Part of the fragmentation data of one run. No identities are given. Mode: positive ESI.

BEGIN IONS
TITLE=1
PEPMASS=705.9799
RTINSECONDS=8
602.030 13
622.022 25
644.012 100
645.025 9
646.023 4
705.980 28
END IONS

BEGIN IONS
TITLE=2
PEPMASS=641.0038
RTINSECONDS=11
602.021 100
END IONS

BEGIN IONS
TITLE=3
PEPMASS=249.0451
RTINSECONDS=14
101.008 56
104.107 46
113.008 56
119.019 33
129.003 100
131.018 62
143.018 66
147.013 66
153.003 17
155.019 92
159.014 17
161.028 20
173.030 65
174.032 17
END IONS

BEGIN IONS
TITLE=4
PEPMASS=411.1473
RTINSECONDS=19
158.996 5
183.001 9
189.012 6
201.011 5
201.072 7
203.053 100
204.054 6
205.058 8
231.085 90
232.087 11
237.020 6
247.049 8
265.060 5
307.069 6
END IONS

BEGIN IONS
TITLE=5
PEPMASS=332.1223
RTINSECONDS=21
98.976 75
140.022 64
146.022 43
158.995 66
161.028 57
170.033 44
170.996 74
182.996 49
184.049 54
201.008 81
205.054 100
219.017 60
228.074 64
265.059 47
END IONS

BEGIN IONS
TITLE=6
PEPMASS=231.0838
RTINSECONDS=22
70.064 12
94.067 6
96.084 6
97.083 7
98.974 18
114.055 6
124.075 11
128.985 13
142.085 100
143.087 9
152.984 9
170.998 8
229.155 77
231.084 22
END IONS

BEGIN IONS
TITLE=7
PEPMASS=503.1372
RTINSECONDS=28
161.018 9
177.015 17
178.022 11
185.042 6
325.089 12
340.078 10
341.084 100
342.087 15
343.094 5
503.137 90
END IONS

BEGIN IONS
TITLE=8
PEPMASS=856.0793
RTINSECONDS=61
235.058 100
236.059 10
644.010 37
645.016 5
END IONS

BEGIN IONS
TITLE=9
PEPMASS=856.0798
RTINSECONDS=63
235.057 100
236.060 15
644.009 34
END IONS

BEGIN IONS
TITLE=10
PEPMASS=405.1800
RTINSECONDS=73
167.070 7
181.053 49
182.054 6
199.064 100
200.068 11
217.074 91
218.076 6
219.073 4
227.058 38
235.084 24
245.069 92
246.074 14
263.080 29
341.167 5
END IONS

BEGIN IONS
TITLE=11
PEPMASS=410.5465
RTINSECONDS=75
143.108 8
167.069 30
181.053 11
183.099 100
184.101 6
199.068 5
209.012 6
217.074 7
250.082 7
251.088 12
318.115 6
END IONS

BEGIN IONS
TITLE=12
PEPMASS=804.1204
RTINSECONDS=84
181.083 54
182.087 8
183.099 100
184.104 12
644.014 12
END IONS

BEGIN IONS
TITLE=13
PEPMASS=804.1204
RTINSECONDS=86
181.084 74
182.086 5
183.099 100
184.102 8
644.010 16
END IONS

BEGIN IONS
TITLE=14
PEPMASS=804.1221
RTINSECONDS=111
181.081 11
183.099 100
184.103 7
644.013 20
END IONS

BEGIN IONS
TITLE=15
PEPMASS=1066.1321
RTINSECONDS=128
223.099 6
225.076 5
445.110 100
446.116 22
644.008 93
645.015 10
END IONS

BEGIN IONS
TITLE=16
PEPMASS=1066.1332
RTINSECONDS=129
223.094 9
445.112 100
446.114 21
551.047 4
622.023 6
644.008 89
645.013 22
END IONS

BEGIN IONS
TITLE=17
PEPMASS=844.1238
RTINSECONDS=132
223.093 100
224.097 11
225.111 8
291.086 41
292.088 6
644.009 5
END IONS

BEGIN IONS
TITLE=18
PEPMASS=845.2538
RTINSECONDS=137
123.044 7
139.039 21
165.057 6
223.094 62
224.097 6
225.108 16
291.086 100
292.089 18
644.013 11
END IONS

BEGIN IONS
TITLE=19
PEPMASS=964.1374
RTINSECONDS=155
343.116 25
344.142 4
644.012 100
645.016 17
END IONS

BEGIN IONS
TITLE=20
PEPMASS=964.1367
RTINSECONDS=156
343.114 25
644.011 100
645.009 12
END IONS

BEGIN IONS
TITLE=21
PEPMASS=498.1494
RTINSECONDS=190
153.054 23
154.060 7
170.056 6
185.080 100
186.084 10
194.056 6
197.080 8
209.080 12
227.091 8
259.064 5
283.151 5
317.084 19
403.091 5
471.110 6
END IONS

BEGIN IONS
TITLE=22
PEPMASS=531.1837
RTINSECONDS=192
251.125 17
252.128 2
253.104 1
255.120 1
269.136 1
277.103 1
283.151 1
301.075 3
317.083 2
323.152 1
369.130 1
517.121 1
529.190 6
531.184 100
END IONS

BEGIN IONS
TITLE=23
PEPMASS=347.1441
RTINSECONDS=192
125.059 18
153.054 48
154.062 20
183.079 16
185.081 55
211.075 100
212.079 12
225.091 13
229.099 8
233.096 9
251.108 14
253.089 7
257.097 10
275.105 7
END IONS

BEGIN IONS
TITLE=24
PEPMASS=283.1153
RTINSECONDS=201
107.050 4
109.064 4
119.086 6
125.060 4
131.084 6
147.080 4
171.079 4
235.143 5
247.135 5
265.142 85
266.143 10
281.134 36
283.115 100
END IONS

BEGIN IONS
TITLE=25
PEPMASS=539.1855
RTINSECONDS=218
175.036 25
181.048 7
234.087 9
249.111 21
253.103 10
257.135 7
267.155 6
281.138 10
283.150 13
307.115 8
307.149 6
309.131 67
329.085 9
539.187 100
END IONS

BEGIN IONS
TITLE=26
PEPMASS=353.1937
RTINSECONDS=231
181.050 7
249.107 4
293.138 9
333.163 5
351.178 100
353.193 79
END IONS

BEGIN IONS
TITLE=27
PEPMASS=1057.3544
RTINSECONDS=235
249.108 14
473.197 12
489.236 7
505.132 100
506.136 31
557.252 9
575.211 52
576.217 25
577.149 12
577.194 9
579.204 14
605.221 30
606.225 11
685.216 11
END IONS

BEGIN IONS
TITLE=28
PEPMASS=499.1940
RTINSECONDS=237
140.047 3
151.039 7
153.054 3
181.050 51
182.053 2
253.140 3
267.156 26
268.160 4
325.092 6
480.208 2
497.197 3
497.273 7
499.194 100
END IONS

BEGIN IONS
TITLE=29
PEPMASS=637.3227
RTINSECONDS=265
335.182 9
343.166 35
344.173 100
345.177 24
469.257 20
470.263 6
512.240 14
513.246 4
637.323 45
END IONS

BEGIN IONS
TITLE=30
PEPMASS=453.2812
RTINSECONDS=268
140.068 2
433.223 4
434.219 2
435.245 2
435.274 4
436.274 2
450.220 3
450.257 3
451.231 46
451.264 45
453.281 100
END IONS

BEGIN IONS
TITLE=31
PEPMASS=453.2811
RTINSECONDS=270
335.149 3
433.214 4
433.254 3
435.240 3
435.269 3
450.224 4
450.252 3
451.232 48
451.263 47
453.282 100
END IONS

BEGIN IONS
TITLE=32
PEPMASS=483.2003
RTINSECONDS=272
137.058 13
163.073 4
181.054 5
185.041 4
297.113 5
320.139 4
321.157 4
425.224 4
463.228 6
465.252 4
480.266 11
481.246 46
481.276 72
483.200 100
END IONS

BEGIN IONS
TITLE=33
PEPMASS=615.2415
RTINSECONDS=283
148.072 6
167.071 6
190.083 8
202.084 25
315.168 13
327.168 11
335.095 4
367.163 11
492.247 44
493.252 11
595.351 5
612.344 7
613.354 15
615.242 100
END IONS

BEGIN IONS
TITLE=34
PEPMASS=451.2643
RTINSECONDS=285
227.127 3
245.142 2
251.127 3
295.152 3
309.133 2
333.167 3
335.146 5
335.185 4
433.224 5
433.257 8
435.271 7
436.276 3
449.249 41
451.266 100
END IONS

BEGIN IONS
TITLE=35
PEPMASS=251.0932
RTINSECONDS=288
91.054 5
98.976 58
107.049 100
108.051 7
116.987 14
133.065 5
147.081 5
158.995 10
END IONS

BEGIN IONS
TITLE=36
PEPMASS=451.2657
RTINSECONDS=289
123.079 5
125.097 5
151.076 3
171.102 4
245.140 4
333.163 4
335.145 4
335.184 11
393.226 4
431.238 3
433.223 4
433.252 5
449.250 50
451.265 100
END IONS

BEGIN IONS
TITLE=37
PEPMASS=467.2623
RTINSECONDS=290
165.089 7
225.073 13
265.140 7
267.119 8
325.158 6
349.162 9
351.176 9
447.234 8
449.252 12
464.236 8
464.266 9
465.247 100
465.279 75
467.261 84
END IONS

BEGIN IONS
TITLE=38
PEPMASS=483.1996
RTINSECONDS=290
123.081 1
149.096 1
153.091 1
165.091 1
203.055 1
250.083 2
259.089 2
281.158 1
463.232 1
480.263 2
481.193 5
481.243 10
481.276 16
483.199 100
END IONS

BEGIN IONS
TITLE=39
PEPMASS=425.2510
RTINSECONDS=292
121.064 2
135.079 2
139.072 2
141.089 3
149.097 2
202.058 3
207.102 2
351.213 6
377.194 3
405.222 4
407.245 2
422.229 3
423.236 48
425.251 100
END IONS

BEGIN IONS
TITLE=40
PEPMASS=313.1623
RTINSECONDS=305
81.073 7
93.069 8
95.085 14
105.070 13
109.065 12
119.084 12
133.101 7
145.102 9
147.117 11
163.112 8
167.072 7
275.201 7
311.190 7
313.161 100
END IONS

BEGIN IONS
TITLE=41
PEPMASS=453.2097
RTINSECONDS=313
209.079 7
251.125 9
291.157 4
309.165 8
335.185 5
393.227 3
433.256 8
450.256 6
451.267 61
453.209 100
END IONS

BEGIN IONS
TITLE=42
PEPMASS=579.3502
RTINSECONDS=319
267.157 3
393.229 3
421.259 3
437.255 3
461.250 3
463.267 9
465.279 6
519.292 4
521.308 6
522.312 3
523.326 5
576.324 8
577.334 66
579.350 100
END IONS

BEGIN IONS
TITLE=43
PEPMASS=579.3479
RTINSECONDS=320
335.182 4
337.198 3
461.247 4
463.268 8
465.282 5
521.307 7
523.322 4
576.325 7
577.334 75
579.350 100
END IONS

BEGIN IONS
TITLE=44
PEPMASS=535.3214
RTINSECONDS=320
193.117 3
249.145 4
309.167 4
335.184 5
379.207 4
417.224 3
419.236 10
477.252 4
477.277 5
517.317 6
532.298 5
533.277 45
533.306 52
535.323 100
END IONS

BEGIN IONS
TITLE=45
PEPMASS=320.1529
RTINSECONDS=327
107.049 100
108.052 6
133.064 5
161.061 19
170.066 59
179.072 25
188.078 17
215.074 9
231.069 31
233.085 20
249.080 32
251.096 19
267.090 29
268.094 4
END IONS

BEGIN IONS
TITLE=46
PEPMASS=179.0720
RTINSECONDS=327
91.054 9
105.001 10
105.044 4
107.050 100
108.052 6
109.020 6
119.047 5
123.012 5
132.995 5
163.005 15
164.012 5
177.023 5
END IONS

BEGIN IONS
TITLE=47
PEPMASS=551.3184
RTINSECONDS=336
165.090 8
191.104 8
227.127 7
290.213 32
335.181 20
382.260 7
433.221 11
491.258 8
548.298 14
548.365 14
549.302 100
549.341 57
549.371 70
551.320 86
END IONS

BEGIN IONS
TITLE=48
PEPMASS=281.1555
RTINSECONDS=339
107.048 8
145.064 8
165.070 12
181.062 9
183.080 16
193.064 8
197.061 31
199.076 10
207.082 9
211.075 100
213.091 9
225.090 25
239.107 8
281.154 8
END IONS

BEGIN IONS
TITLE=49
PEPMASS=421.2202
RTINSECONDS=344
125.096 5
211.094 8
233.113 7
419.240 100
421.220 36
END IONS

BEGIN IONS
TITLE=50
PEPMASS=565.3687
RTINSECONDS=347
177.055 4
251.125 7
447.273 5
505.315 4
562.341 15
563.353 100
565.370 95
END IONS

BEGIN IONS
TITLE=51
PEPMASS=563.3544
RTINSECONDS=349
157.085 5
171.101 5
199.097 4
213.112 12
227.127 7
245.137 4
373.187 4
383.206 4
387.201 5
447.274 9
505.313 6
560.327 6
561.338 57
563.355 100
END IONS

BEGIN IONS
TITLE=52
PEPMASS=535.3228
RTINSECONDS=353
184.074 17
249.146 7
251.124 8
309.166 7
333.170 7
335.182 14
377.194 9
393.223 9
419.240 17
477.286 8
517.314 6
532.302 7
533.308 92
535.324 100
END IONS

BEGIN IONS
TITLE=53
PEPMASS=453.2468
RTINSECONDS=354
99.045 3
125.096 4
135.116 3
139.074 3
145.100 5
163.111 5
209.116 5
227.129 5
335.183 5
393.221 3
433.256 3
450.268 3
451.267 47
453.246 100
END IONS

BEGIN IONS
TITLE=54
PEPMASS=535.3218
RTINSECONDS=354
125.096 6
165.089 7
184.074 10
249.147 6
309.168 8
335.183 6
349.198 6
393.226 10
419.238 17
477.282 6
532.299 6
532.333 7
533.309 75
535.322 100
END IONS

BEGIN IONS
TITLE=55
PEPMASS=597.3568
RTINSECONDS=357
125.097 5
171.103 4
193.122 4
211.095 4
307.185 4
335.186 4
353.230 11
379.210 11
409.256 13
410.261 4
455.227 4
594.335 12
595.345 54
597.359 100
END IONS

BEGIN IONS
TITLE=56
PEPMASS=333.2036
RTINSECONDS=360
91.054 26
93.069 19
105.071 25
109.100 25
119.086 26
123.080 27
125.094 23
135.116 19
167.032 19
231.093 20
245.071 43
263.079 21
331.188 36
333.202 100
END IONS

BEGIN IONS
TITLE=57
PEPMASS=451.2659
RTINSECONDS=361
107.085 7
125.097 4
149.095 5
193.120 5
291.157 5
333.163 4
335.181 6
351.212 4
405.266 6
448.239 6
448.269 8
449.250 83
449.287 48
451.266 100
END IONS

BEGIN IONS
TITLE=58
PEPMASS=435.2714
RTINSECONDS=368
105.069 4
119.088 4
151.112 4
249.146 5
263.079 4
277.145 5
291.152 5
308.223 6
345.205 6
433.256 98
435.271 100
END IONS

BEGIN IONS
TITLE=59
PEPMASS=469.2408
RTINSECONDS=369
93.072 2
95.084 2
123.081 4
125.095 2
133.102 2
135.082 3
151.111 3
223.133 2
239.126 3
351.220 3
449.253 2
466.287 9
467.263 40
469.241 100
END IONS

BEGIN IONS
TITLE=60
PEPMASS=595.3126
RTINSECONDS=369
125.095 4
209.078 12
227.125 5
249.114 3
335.181 3
351.178 3
377.195 7
379.212 3
407.205 10
409.222 10
435.197 8
592.324 10
593.332 42
595.310 100
END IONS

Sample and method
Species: Homo sapiens
Instrument: maXis
Preparation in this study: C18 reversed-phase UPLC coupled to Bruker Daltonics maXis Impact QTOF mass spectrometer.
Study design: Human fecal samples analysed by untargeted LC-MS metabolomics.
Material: feces
Method: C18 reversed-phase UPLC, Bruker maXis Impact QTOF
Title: ONR - Human- QTOF
